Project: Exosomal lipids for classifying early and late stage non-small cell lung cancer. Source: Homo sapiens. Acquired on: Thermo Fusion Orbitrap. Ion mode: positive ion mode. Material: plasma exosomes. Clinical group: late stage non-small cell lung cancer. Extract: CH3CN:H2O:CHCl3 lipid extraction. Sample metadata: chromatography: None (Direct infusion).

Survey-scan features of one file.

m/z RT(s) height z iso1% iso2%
304.248 200 9.1e4 - - -
436.870 200 4.0e4 - - -
217.195 200 3.3e4 - - -
393.297 200 3.2e4 - - -
300.202 205 4.7e5 - - -
649.384 205 4.6e4 - - -
496.304 205 4.1e4 - - -
274.274 205 3.2e4 - - -
786.601 211 5.3e5 - - -
638.608 211 4.4e4 - - -
281.175 211 4.2e4 - - -
656.458 211 3.9e4 - - -
278.211 211 3.8e4 - - -
825.694 211 3.8e4 - - -
890.817 211 3.7e4 - - -
181.122 211 3.6e4 - - -
223.169 211 3.5e4 - - -
470.332 211 3.5e4 - - -
895.758 211 3.0e4 - - -
808.585 216 8.2e4 - - -
948.801 216 3.4e4 - - -
788.537 222 3.5e4 - - -
612.181 222 3.0e4 - - -
284.258 222 2.7e4 - - -
194.147 227 5.4e4 - - -
186.149 227 4.6e4 - - -
900.814 227 4.0e4 - - -
829.726 227 3.7e4 - - -
647.574 238 3.5e4 - - -
286.201 238 2.8e4 - - -
786.601 243 5.4e5 - - -
300.202 243 3.8e5 - - -
784.585 243 2.6e5 - - -
905.757 243 1.8e5 - - -
854.729 243 1.0e5 - - -
881.748 243 6.3e4 - - -
360.238 243 3.2e4 - - -
460.254 243 3.2e4 - - -
879.820 248 2.3e5 - - -
888.802 248 3.9e4 - - -
